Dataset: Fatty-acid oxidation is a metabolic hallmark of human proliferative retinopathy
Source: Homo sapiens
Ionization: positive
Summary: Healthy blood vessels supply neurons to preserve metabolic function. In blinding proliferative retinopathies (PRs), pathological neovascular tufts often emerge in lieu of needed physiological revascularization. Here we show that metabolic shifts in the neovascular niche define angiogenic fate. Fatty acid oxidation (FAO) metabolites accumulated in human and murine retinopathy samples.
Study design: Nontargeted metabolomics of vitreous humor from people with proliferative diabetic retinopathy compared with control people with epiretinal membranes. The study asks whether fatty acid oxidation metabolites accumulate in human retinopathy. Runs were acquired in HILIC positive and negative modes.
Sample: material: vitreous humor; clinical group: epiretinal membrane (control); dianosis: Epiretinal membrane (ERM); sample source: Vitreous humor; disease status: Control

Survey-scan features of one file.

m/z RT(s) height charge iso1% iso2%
123.080 176 1.8e5 - - -
468.390 176 1.5e5 - - -
369.351 177 8.1e5 - - -
348.056 177 3.3e5 - - -
557.110 177 2.3e5 - - -
383.093 177 1.7e5 - - -
91.039 177 1.6e5 - - -
234.097 178 1.7e5 - - -
181.053 178 3.8e5 - - -
340.106 178 1.1e5 - - -
437.374 178 1.1e5 - - -
196.091 179 2.4e5 - - -
542.099 179 1.6e6 1 19 5
384.077 179 1.2e6 1 14 -
540.083 179 6.3e5 - - -
531.408 180 1.1e5 - - -
127.050 181 1.9e6 1 6 -
259.092 181 3.7e5 1 12 -
199.063 181 1.9e5 - - -
372.129 181 3.4e5 - - -
183.042 182 1.2e5 - - -
223.027 183 2.2e6 - - -
301.004 183 3.2e5 - - -
143.034 184 2.4e5 - - -
191.055 184 2.7e5 - - -
211.144 185 4.2e5 - - -
197.128 185 4.2e5 - - -
159.030 185 1.5e5 - - -
384.077 185 7.4e5 1 13 -
277.118 185 4.0e5 - - -
173.044 185 2.6e5 - - -
367.070 185 2.5e5 - - -
85.076 185 2.1e5 - - -
396.114 185 1.9e5 - - -
200.092 185 1.4e5 - - -
152.009 186 1.5e5 - - -
120.011 186 5.5e5 - - -
295.048 186 5.0e5 - - -
133.049 186 4.8e5 - - -
115.039 186 3.0e5 - - -
165.112 186 1.2e5 - - -
144.048 187 1.5e6 - - -
153.003 187 1.8e5 - - -
224.030 188 1.3e5 - - -
366.067 188 2.1e6 - - -
540.083 188 5.6e5 1 18 -
557.110 188 1.9e5 - - -
330.046 188 1.6e5 - - -
542.099 189 8.3e5 - - -
85.076 189 3.8e5 - - -
152.005 189 2.7e5 - - -
223.027 190 2.1e6 - - -
184.097 190 1.7e5 - - -
259.189 190 6.1e5 1 18 -
88.039 190 1.4e5 - - -
192.032 191 4.7e5 - - -
202.107 191 4.1e5 1 10 -
154.061 191 1.7e5 - - -
181.072 191 7.7e5 - - -
216.147 192 1.1e5 - - -
114.032 192 2.3e5 - - -
97.028 192 1.4e5 - - -
144.102 192 1.1e5 - - -
245.077 193 1.6e6 1 10 -
366.067 193 8.1e5 1 10 -
85.076 193 3.5e5 - - -
152.065 196 2.2e5 - - -
114.091 196 1.5e6 - - -
194.048 196 5.9e5 1 9 -
130.050 196 3.9e5 - - -
166.053 196 1.7e5 - - -
195.032 196 1.2e5 - - -
194.102 196 1.2e5 - - -
542.099 198 9.1e5 - - -
540.083 198 4.9e5 - - -
348.056 198 3.1e5 - - -
384.077 198 2.9e5 - - -
128.071 198 1.3e5 - - -
123.080 198 1.2e5 - - -
366.067 200 5.9e5 - - -
369.086 200 1.6e5 - - -
273.160 201 2.3e5 1 16 -
112.018 201 1.6e5 - - -
150.068 203 6.4e5 - - -
111.020 203 3.7e5 - - -
174.136 203 1.7e5 - - -
99.512 203 1.2e5 - - -
182.069 203 1.9e5 - - -
366.067 204 2.2e6 - - -
384.077 204 3.6e5 - - -
174.040 204 1.7e5 - - -
123.080 204 1.5e5 - - -
85.076 206 3.7e5 - - -
207.141 206 1.1e5 - - -
139.988 207 2.2e5 - - -
178.035 207 1.4e5 - - -
192.102 207 1.4e5 - - -
123.080 207 1.2e5 - - -
184.985 208 4.5e5 - - -
144.065 209 4.1e5 - - -
366.067 209 2.0e6 - - -
542.099 209 4.8e5 - - -
384.077 209 2.6e5 - - -
123.080 210 1.2e5 - - -
238.107 211 3.3e5 - - -
208.064 212 4.6e5 - - -
292.083 212 1.6e5 - - -
512.416 212 1.3e5 - - -
208.097 212 1.3e5 - - -
85.076 213 3.4e5 - - -
203.036 213 1.9e5 - - -
368.082 213 1.3e6 - - -
146.081 213 3.5e5 - - -
265.108 213 1.8e5 - - -
86.060 214 9.0e5 - - -
275.057 214 6.0e5 - - -
186.981 214 1.6e5 - - -
399.022 214 1.5e5 - - -
231.067 214 1.3e5 - - -
254.102 214 3.1e5 1 13 -
274.060 214 1.4e5 - - -
272.060 214 1.3e5 - - -
123.080 214 1.1e5 - - -
266.104 215 8.1e5 1 7 -
114.055 215 4.0e5 - - -
159.051 215 2.4e5 - - -
140.996 215 1.2e5 - - -
345.110 216 3.2e5 1 13 -
229.082 216 6.0e5 1 12 -
211.071 218 3.2e5 - - -
133.050 218 4.9e5 - - -
116.045 218 1.8e5 - - -
143.959 218 1.1e5 - - -
114.091 219 2.1e6 1 7 -
74.060 219 9.1e5 - - -
368.082 219 6.2e5 - - -
366.067 219 5.4e5 - - -
324.146 220 5.0e5 1 13 -
248.096 220 2.4e5 - - -
208.099 220 2.0e5 - - -
197.128 221 3.8e5 1 11 -
116.054 221 2.3e5 - - -
157.061 221 2.2e5 - - -
323.150 222 1.3e5 - - -
156.077 222 1.8e5 - - -
167.056 224 1.5e6 - - -
123.080 226 1.1e5 - - -
129.066 227 3.4e5 - - -
116.071 227 1.6e5 - - -
207.032 227 1.3e5 - - -
147.076 227 1.3e5 - - -
228.983 228 1.3e5 - - -
153.041 229 1.2e6 - - -
263.076 229 1.3e5 - - -
366.067 230 1.3e6 - - -
368.082 230 1.1e6 - - -
197.988 231 4.7e5 - - -
302.071 231 2.2e5 - - -
165.066 231 1.2e5 - - -
295.118 231 1.1e5 - - -
123.055 232 7.3e5 - - -
90.055 232 6.7e5 - - -
296.115 232 3.6e5 1 13 -
132.065 232 3.1e5 - - -
169.097 232 2.7e5 - - -
241.093 235 2.9e5 - - -
262.092 235 1.3e5 - - -
368.082 235 1.3e6 - - -
366.067 235 1.0e6 - - -
162.076 235 3.1e5 - - -
126.055 235 1.7e5 - - -
206.139 235 1.5e5 - - -
171.088 235 1.3e5 - - -
245.983 235 1.2e5 - - -
144.065 236 3.1e5 - - -
183.051 237 2.7e5 - - -
199.082 237 1.4e5 - - -
556.442 237 1.4e5 1 33 -
170.970 237 1.3e5 - - -
151.096 238 2.2e6 1 7 -
114.091 238 1.2e6 - - -
133.086 238 2.0e5 - - -
366.067 239 1.9e5 - - -
129.055 239 1.4e5 - - -
185.128 240 2.3e5 - - -
168.123 240 1.3e5 - - -
213.098 241 3.2e5 - - -
200.988 241 3.9e5 - - -
250.093 241 1.9e5 - - -
147.066 241 1.3e5 - - -
89.071 242 1.4e5 - - -
341.997 243 4.5e5 1 15 -
129.037 243 1.9e5 - - -
340.047 243 2.3e5 - - -
151.168 244 6.6e5 1 7 -
257.955 244 1.4e5 - - -
368.082 244 1.4e6 - - -
366.067 244 1.2e6 - - -
177.043 245 1.4e5 - - -
264.020 245 1.3e5 - - -
526.431 246 1.6e5 - - -
209.050 246 1.1e5 - - -
86.060 247 5.3e5 - - -
288.950 247 1.7e5 - - -
121.040 247 4.5e5 - - -
213.052 247 3.8e5 - - -
199.108 247 2.6e5 - - -
80.948 247 1.8e5 - - -
446.054 247 1.7e5 - - -
139.050 248 4.8e5 - - -
245.070 248 1.5e5 - - -
214.084 248 1.2e5 - - -
114.091 248 1.3e6 - - -
115.050 249 5.7e5 - - -
570.457 249 1.7e5 - - -
267.059 249 1.4e6 1 10 -
338.050 249 3.4e5 - - -
179.041 249 1.3e5 - - -
227.066 250 5.6e5 - - -
118.086 250 4.1e5 - - -
133.061 250 2.9e5 - - -
209.051 250 1.1e5 - - -
167.045 251 2.9e5 - - -
259.092 251 1.7e5 - - -
246.074 251 1.7e5 - - -
147.076 251 1.6e5 - - -
444.057 251 1.6e5 - - -
342.044 251 1.2e5 - - -
125.035 252 5.4e5 - - -
270.218 252 4.7e5 - - -
414.300 252 3.4e5 1 32 -
614.484 252 1.6e5 - - -
210.185 252 1.2e5 - - -
151.050 252 1.2e5 - - -
432.311 252 1.2e5 - - -
368.082 253 1.2e6 - - -
366.067 253 1.0e6 - - -
204.087 253 9.5e5 - - -
85.028 253 7.6e5 - - -
227.212 253 7.0e5 - - -
169.031 253 3.9e5 - - -
348.056 253 2.1e5 - - -
191.045 253 9.1e5 1 7 -
169.031 253 1.4e5 - - -
169.028 253 1.1e5 - - -
245.083 254 1.7e5 - - -
245.082 254 1.3e5 - - -
211.060 254 1.3e5 - - -
128.107 254 5.4e5 - - -
600.468 254 1.5e5 1 37 -
85.028 255 1.1e6 - - -
169.032 255 5.9e5 - - -
158.081 255 5.6e5 1 9 -
214.084 255 1.6e5 - - -
209.051 255 1.2e5 - - -
280.120 255 1.1e5 - - -
228.215 255 1.1e5 - - -
392.067 255 2.5e5 - - -
113.034 255 1.2e5 - - -
368.082 256 1.9e6 - - -
201.123 256 1.2e5 - - -
98.060 256 1.1e5 - - -
169.039 256 4.7e5 - - -
373.233 257 1.4e5 - - -
286.076 257 1.3e5 - - -
154.061 257 2.0e6 1 7 -
141.000 258 1.6e6 - - -
186.076 258 4.1e5 - - -
419.975 258 3.1e5 - - -
298.097 258 2.1e5 - - -
211.066 258 1.6e5 - - -
112.050 258 5.1e5 - - -
169.285 258 1.3e5 - - -
184.046 259 6.8e5 - - -
138.055 259 4.6e5 - - -
314.091 259 1.8e5 - - -
152.009 259 1.3e5 - - -
170.032 259 1.1e6 - - -
144.102 259 4.4e5 - - -
286.103 259 3.7e5 - - -
212.999 259 3.2e5 - - -
214.084 259 1.7e5 - - -
126.091 259 1.7e5 - - -
401.964 259 1.7e5 - - -
126.030 259 1.2e5 - - -
279.053 259 1.2e5 - - -
210.062 260 1.6e6 - - -
141.041 260 1.5e6 1 5 -
195.123 260 1.4e6 1 9 -
195.113 260 9.7e5 1 13 -
191.017 260 5.6e5 - - -
120.995 260 1.9e5 - - -
303.195 260 1.1e5 - - -
198.185 260 2.1e6 - - -
74.096 260 1.6e6 - - -
142.025 260 2.8e5 - - -
147.011 260 1.7e5 - - -
167.020 260 1.3e5 - - -
185.030 261 3.1e5 - - -
133.086 261 2.0e5 - - -
295.048 261 1.2e5 - - -
264.983 261 1.1e5 - - -
169.041 262 1.3e5 - - -
224.988 262 1.1e5 - - -
77.039 262 1.1e5 - - -
415.211 262 2.1e6 1 21 -
114.091 262 1.2e6 - - -
540.083 262 8.3e5 - - -
384.077 262 6.6e5 - - -
348.056 262 5.1e5 - - -
542.099 262 4.6e5 - - -
119.085 262 4.6e5 - - -
460.269 262 3.5e5 - - -
399.251 262 3.3e5 - - -
356.119 262 1.9e5 - - -
181.072 262 1.7e5 - - -
123.080 262 1.7e5 - - -
372.114 262 1.6e5 - - -
205.016 263 3.9e5 - - -
154.063 263 1.5e5 - - -
277.037 263 1.2e5 - - -
408.062 263 2.5e5 - - -
104.071 263 1.3e5 - - -
282.994 264 1.5e5 - - -
200.143 264 1.3e5 - - -
168.066 264 2.1e5 - - -
258.064 264 1.5e5 - - -
402.106 264 1.2e5 - - -
100.076 265 1.2e6 1 5 -
302.071 265 2.1e5 - - -
368.082 267 8.0e5 - - -
658.510 267 1.2e5 1 45 -
130.050 268 2.1e6 - - -
199.082 268 1.4e6 1 9 -
185.092 268 1.6e5 - - -
169.061 268 1.3e5 - - -
206.190 268 1.3e5 - - -
274.122 269 1.4e5 - - -
116.034 269 3.3e5 - - -
121.072 269 2.0e5 - - -
74.024 269 1.2e5 - - -
88.039 270 8.4e5 - - -
550.628 270 8.2e5 1 39 9
368.082 270 9.4e5 - - -
415.212 270 4.7e5 1 23 -
384.077 270 2.6e5 - - -
522.597 270 2.1e5 1 43 -
220.081 270 1.7e5 - - -
271.165 270 1.7e5 - - -
191.962 270 1.2e5 - - -
199.082 271 1.7e6 - - -
235.056 271 1.0e6 - - -
174.040 271 6.9e5 - - -
148.060 271 2.3e5 - - -
245.174 271 1.4e5 - - -
273.168 272 4.0e5 1 13 -
80.948 272 3.6e5 - - -
372.114 272 1.7e5 - - -
242.126 272 1.4e5 - - -
171.088 273 8.6e5 - - -
190.071 273 7.6e5 1 9 -
156.984 273 1.2e5 - - -
369.351 274 1.6e5 - - -
172.060 274 3.7e5 - - -
326.378 274 2.9e5 1 26 -
142.061 274 2.1e5 - - -
655.316 274 1.3e5 - - -
128.042 274 1.3e5 - - -
139.050 275 1.8e6 1 5 -
97.028 275 1.6e6 - - -
99.044 275 4.3e5 - - -
210.097 275 1.8e5 - - -
142.032 275 1.8e5 - - -
220.206 275 1.5e5 - - -
82.945 275 1.3e5 - - -
157.050 275 1.8e5 - - -
129.055 275 1.3e5 - - -
185.067 275 1.3e5 - - -
91.054 275 1.2e5 - - -
360.362 276 3.2e5 1 34 -
151.168 276 1.5e5 - - -
336.053 276 1.5e5 - - -
225.168 276 1.2e5 - - -
171.149 276 1.6e6 - - -
332.331 276 1.3e6 1 24 4
99.080 276 6.1e5 - - -
368.082 276 4.9e5 - - -
298.347 276 4.5e5 1 21 -
235.056 276 3.7e5 - - -
174.040 276 3.7e5 - - -
376.267 276 3.2e5 1 29 -
175.006 276 1.7e5 - - -
175.060 276 1.2e5 - - -
198.185 277 2.0e6 - - -
172.956 277 1.3e6 - - -
113.964 277 4.4e5 - - -
141.959 277 3.9e5 - - -
131.930 277 3.7e5 - - -
154.990 277 3.4e5 - - -
320.204 277 2.8e5 1 19 -
